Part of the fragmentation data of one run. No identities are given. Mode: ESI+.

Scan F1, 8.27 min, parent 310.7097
299.201|999
240.163|590
292.264|579
299.702|473
231.158|256
249.170|236
308.206|206
287.690|113
308.708|106
97.993|105
293.272|81
300.200|78
258.173|74
157.027|57
215.181|56
163.115|51
161.139|48
203.179|48
241.170|48
264.269|45
184.124|40
225.160|40
175.149|39
147.118|39
135.119|36
290.697|36
81.069|36
205.141|35
211.143|35
123.112|31
200.128|30
288.191|30

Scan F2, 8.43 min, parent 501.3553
501.355|999
499.327|126
498.319|33
474.758|22
499.385|20
499.254|20
197.124|17
254.135|17
493.850|17
441.360|17
463.321|17
110.106|16
88.049|15
145.104|15
199.141|15
428.718|15
460.282|15
158.083|15
367.158|14
263.278|14
413.262|14
480.271|14
349.320|14
459.355|14
95.083|13
176.068|13
269.091|13
170.111|12
189.126|12
399.234|12
104.069|12
119.088|12
216.081|12
252.898|12
388.678|12
439.375|12

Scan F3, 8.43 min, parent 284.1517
254.140|999
284.154|457
224.133|331
202.098|291
243.141|264
245.135|260
217.120|238
266.136|175
282.255|142
210.117|135
244.142|133
231.143|120
208.103|118
251.164|102
278.954|102
111.117|93
195.093|93
242.298|84
275.189|82
254.047|80
214.115|78
240.126|75
146.113|71
197.162|71
209.110|71
239.117|71
97.031|69
203.111|69
177.154|67
215.018|64
236.123|64
214.998|62
225.137|62
154.942|60
233.136|60

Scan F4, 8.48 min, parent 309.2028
298.194|999
307.194|384
298.698|321
239.157|252
230.151|245
299.195|200
257.166|143
121.103|130
287.166|128
248.159|121
173.135|100
266.177|91
270.319|85
219.187|74
189.127|69
184.097|63
141.014|61
166.129|61
176.158|61
237.154|61
279.699|61
107.085|59
295.693|59
269.160|58
292.232|58
280.154|56
307.314|56
199.141|54
299.804|52
134.012|50
256.127|50
180.025|48
277.112|48
131.084|46
229.139|46
245.121|46

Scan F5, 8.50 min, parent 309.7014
298.192|999
239.158|339
298.694|289
307.196|254
295.691|165
299.193|146
230.149|144
248.161|129
266.174|110
257.165|105
307.702|100
173.134|74
286.683|70
296.192|63
287.193|60
97.991|55
116.000|52
241.158|51
131.087|49
304.702|49
121.101|46
172.104|45
109.100|41
211.149|39
308.197|39
147.115|37
224.144|36
278.182|34
298.143|34
298.982|31
309.705|31

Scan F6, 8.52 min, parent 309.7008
298.193|999
239.154|369
298.695|334
307.198|301
248.161|291
257.165|204
295.687|201
230.151|189
266.173|182
307.697|117
299.198|100
286.690|99
97.992|92
159.114|78
299.696|78
304.695|74
296.192|72
135.116|63
121.102|62
289.186|61
173.134|59
298.154|49
107.085|45
231.136|45
177.166|44
210.768|43
181.111|42
275.178|42
116.004|41
211.150|41
157.098|40
286.902|40
215.137|39
171.116|38
119.084|37
145.100|37

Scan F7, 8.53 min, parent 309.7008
298.193|999
239.156|339
248.160|283
307.197|269
298.696|204
257.164|130
307.699|89
286.683|77
230.150|76
266.175|75
299.204|66
295.693|61
97.992|55
213.164|45
119.085|42
287.689|41
131.085|39
300.191|37
249.163|36
139.112|35
185.131|34
109.100|34
175.151|32
217.157|31
163.107|30
279.690|30

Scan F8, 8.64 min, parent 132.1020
132.104|999
86.098|556
121.966|101
113.961|54

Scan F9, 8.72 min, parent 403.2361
403.238|999
188.107|316
373.188|143
174.091|141
228.142|114
387.203|99
202.124|98
216.137|69
175.095|68
345.150|68
187.101|63
301.138|54
203.117|53
317.166|49
375.206|48
374.215|46
374.193|45
173.083|42
239.083|42
189.109|41
359.176|41
388.209|41
401.312|40
198.094|39
314.160|38
160.077|36
145.090|34
197.093|34
229.145|33
287.094|32
118.046|31
332.152|31
379.181|31
305.165|30
346.144|30
143.087|29

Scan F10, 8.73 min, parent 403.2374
403.238|999
228.139|342
373.191|266
188.106|192
202.123|105
388.216|92
174.090|84
374.202|75
345.159|69
198.091|56
216.136|56
387.207|55
347.173|50
213.112|50
214.120|50
176.107|42
212.112|41
359.167|38
389.214|37
187.101|36
332.155|36
189.098|35
203.115|35
175.096|34
375.210|33
199.090|32
305.160|32
317.132|29
160.112|28
266.151|28
186.091|27
185.120|26
200.142|26
358.158|26
173.881|25
360.175|25

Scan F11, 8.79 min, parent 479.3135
479.316|999
477.327|92
327.193|75
477.232|56
353.143|47
171.114|33
325.219|28
476.305|27
135.124|27
352.686|26
277.033|25
160.089|25
268.266|25
284.175|25
84.082|23
132.986|22
173.015|22
191.097|22
410.145|22
207.050|21
253.192|20
262.066|20
332.120|20
376.336|20
464.299|20
431.230|19
439.357|19
446.366|19
203.083|19
239.118|19
261.106|19
443.352|19
228.107|18
267.181|18
271.238|18
307.271|18

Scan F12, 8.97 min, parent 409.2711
169.026|999
389.304|490
113.000|353
407.315|278
123.045|230
409.274|165
390.310|130
297.283|95
170.030|79
95.084|71
109.100|64
111.115|50
83.085|49
361.312|48
391.307|37
87.045|33
221.228|32
125.134|31
98.986|30

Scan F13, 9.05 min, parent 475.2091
475.207|999
344.183|578
472.309|227
472.351|209
345.188|142
473.328|133
242.120|101
328.225|81
457.286|68
179.068|66
455.351|64
99.086|59
151.081|55
297.173|55
203.183|51
222.077|48
105.070|46
151.143|45
473.203|45
442.220|44
458.278|44
339.171|42
361.271|42
87.042|41
109.098|41
204.136|41
215.108|41
329.237|41
189.129|40
346.229|38
457.676|38
204.971|37
246.027|37
263.142|37
137.038|36
228.100|36

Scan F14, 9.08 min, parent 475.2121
475.210|999
473.353|197
344.193|190
473.241|166
345.186|117
472.365|100
207.210|98
299.065|86
456.681|80
177.088|78
309.741|77
472.328|73
409.220|63
163.151|61
186.972|61
288.113|61
409.270|61
124.991|59
341.130|59
429.160|57
430.203|57
451.333|57
459.229|57
398.253|55
446.186|55
81.070|54
152.060|54
420.114|54
139.113|52
92.977|50
245.110|50
372.295|50
95.089|48
173.118|48
179.122|48
243.121|48

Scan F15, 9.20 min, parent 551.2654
551.266|999
131.070|120
523.272|100
435.215|62
548.467|36
463.214|32
495.275|32
423.248|31
421.199|30
393.205|27
422.241|27
549.252|27
524.270|25
267.064|19
451.246|19
155.013|17
219.175|17
449.234|15
392.204|15
548.352|14
450.243|13
394.209|13
436.214|13
407.227|11
424.259|11
436.252|11
450.202|11
480.253|11
548.854|11
549.468|11
479.218|11
464.221|11
132.077|11
271.279|11
525.276|11
533.321|10

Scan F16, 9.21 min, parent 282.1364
282.136|999
252.122|806
264.131|586
222.116|380
200.081|284
266.169|275
168.070|257
209.110|225
208.103|220
177.167|206
216.113|206
208.120|179
223.222|170
179.063|156
201.091|156
229.121|156
258.156|156
151.151|147
154.049|147
259.232|147
260.166|147
266.894|147
205.086|142
232.114|142
156.065|137
206.093|137
278.079|137
149.134|133
243.124|133
257.166|133
213.187|128
231.118|128
233.108|128
167.088|124
170.871|124
253.135|124

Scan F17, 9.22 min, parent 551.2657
551.265|999
523.271|118
131.070|81
435.222|77
548.470|61
524.270|52
463.217|51
495.275|37
219.178|30
496.278|29
267.065|28
436.223|26
422.249|24
155.010|24
423.256|23
549.464|23
421.205|18
449.227|18
464.227|17
407.226|17
393.209|16
421.235|15
408.226|15
549.247|15
211.037|15
531.311|14
450.233|14
424.259|13
422.208|12
525.266|12
220.185|12
270.279|12
533.256|12
339.232|11
312.195|11
420.193|10

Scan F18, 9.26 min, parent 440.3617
203.179|999
191.180|950
205.195|393
189.164|336
133.101|285
249.189|258
163.146|212
204.184|184
201.162|173
438.306|161
147.119|145
247.167|143
177.161|135
135.119|132
221.189|132
123.116|125
418.758|125
121.098|120
393.342|120
149.132|112
137.135|110
235.172|105
113.000|99
207.175|92
438.508|89
95.088|84
119.088|79
153.126|79
179.109|79
153.090|76
261.187|74
175.150|71
194.126|71
134.108|67
189.143|66
193.192|66

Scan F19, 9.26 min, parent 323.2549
323.254|999
292.264|451
312.221|89
197.126|78
278.205|78
293.167|76
87.047|70
111.120|67
158.091|65
229.114|62
251.078|62
278.167|59
321.235|59
193.080|57
242.154|57
264.032|57
243.903|49
257.087|46
250.187|43
305.183|38
279.211|32

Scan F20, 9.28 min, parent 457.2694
457.268|999
202.120|59
189.161|51
192.010|46
439.353|46
269.111|42
364.319|42
411.368|40
147.119|39
455.761|37
206.154|36
328.667|36
359.924|36
177.165|35
299.011|33
125.996|32
211.154|32
214.048|32
394.310|32
449.311|32
136.938|31
179.143|31
195.105|31
197.073|31
243.167|31
427.398|31
107.083|29
315.219|29
327.224|29
110.076|28
171.040|28
196.093|28
283.276|28
316.221|28
221.063|27
261.176|27

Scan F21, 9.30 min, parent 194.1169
194.116|999
135.042|157
153.959|145
163.102|136
149.041|123
114.096|106
152.949|102
151.097|94
169.946|68

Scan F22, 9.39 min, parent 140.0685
140.067|999
116.979|137
114.087|34

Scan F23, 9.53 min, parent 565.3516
145.086|999
281.076|163
547.333|126
155.009|84
146.088|81
263.234|61
562.497|51
97.102|49
264.241|48
281.247|42
338.204|41
299.087|36
337.202|36
563.377|32
245.229|32

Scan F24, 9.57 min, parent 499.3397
499.336|999
372.217|79
373.219|60
497.278|55
242.119|48
497.342|48
479.309|47
96.085|39
214.079|37
218.121|36
101.864|34
217.064|34
323.106|31
364.702|30
496.364|29
157.122|28
213.131|28
337.206|28
361.155|28
110.106|28
481.332|28
160.079|27
463.316|27
467.191|26
478.307|26
133.087|25
298.168|25
471.829|25
265.188|24
318.198|24
153.003|23
302.933|23
305.229|23
306.676|23
480.324|23
189.083|22

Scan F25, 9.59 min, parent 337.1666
337.167|999
319.197|216
174.993|187
185.011|179
154.997|155
128.986|153
243.057|144
189.000|115
126.991|107
209.041|107
199.004|104
169.019|101
295.044|101
182.200|95
241.069|92
325.210|86
157.013|84
177.011|84
203.051|81
271.104|78
235.090|75
257.147|75
111.114|69
237.931|69
335.242|69
335.167|66
153.021|63
161.004|63
181.034|63
255.063|63
289.164|63
143.000|60
178.020|60
217.077|60
175.078|58
183.011|58

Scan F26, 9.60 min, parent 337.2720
337.271|999
205.051|93
185.010|71
189.010|64
303.184|64
335.167|59
335.141|57
169.006|54
230.036|53
320.181|51
331.263|50
203.017|45
148.987|42
133.036|40
170.996|39
199.032|37
209.062|36
219.020|36
245.230|36
335.293|36
83.088|34
97.094|34
164.005|34
173.026|34
190.988|34
247.081|33
154.977|31
201.006|31
294.096|31
334.214|31
167.029|30
199.002|30
214.048|30
194.027|28
206.015|28
252.070|28

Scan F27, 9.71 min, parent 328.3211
328.318|999
317.178|74
85.100|70
93.072|68
119.092|66
124.879|66
159.118|62
123.113|58
218.025|58
267.182|58
175.150|56
186.042|56
83.087|51
326.285|51
233.011|49
282.993|47
95.040|45
102.038|45
81.072|43
125.132|43
325.206|43
201.077|41
212.997|39
311.288|39
95.087|37
126.065|37
131.001|37
239.236|37
244.115|37
311.201|37
209.152|35
295.245|35
169.022|33
241.072|33
312.286|33
207.127|29

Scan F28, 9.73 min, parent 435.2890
113.000|999
169.024|666
435.288|399
187.037|329
261.144|172
188.044|168
174.106|150
178.095|139
298.141|135
372.237|132
136.121|124
207.135|121
397.287|121
374.900|117
386.754|117
416.259|113
143.895|110
385.787|110
109.089|106
321.069|102
415.276|99
311.165|95
154.966|91
191.187|91
411.001|91
418.324|91
185.026|88
340.331|88
410.973|88
196.096|84
260.994|84
333.149|84
95.082|80
127.041|80
139.008|80
249.258|80

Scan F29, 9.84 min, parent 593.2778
593.276|999
591.460|109
461.236|90
533.254|88
591.260|72
505.221|63
460.227|59
447.215|42
534.257|40
431.187|39
445.206|33
432.194|31
446.202|28
463.244|25
536.268|24
462.245|19
450.247|18
535.266|17
433.242|17
474.234|17
506.230|16
175.131|16
448.219|16
459.220|15
419.220|14
433.197|13
487.251|13
507.234|13
489.276|13
477.224|10
403.183|10
449.232|10
489.229|9
491.209|9
420.204|9
492.249|9

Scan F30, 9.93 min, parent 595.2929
595.291|999
593.277|522
535.271|112
533.253|79
461.237|73
507.242|57
448.225|55
449.231|55
462.242|50
447.215|49
460.232|49
433.201|43
505.218|37
534.261|36
463.244|36
433.235|32
536.273|30
445.202|26
508.243|24
494.272|23
464.247|22
405.202|22
508.205|20
432.183|19
473.237|19
566.254|19
418.175|18
419.226|17
592.264|17
436.258|17
446.207|17
492.213|16
565.251|16

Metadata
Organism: Mus musculus
Mass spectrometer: maXis
Material: cecum
Treatment: Streptococcus with PIC
Dataset: CalTech murine model autism study
Accession: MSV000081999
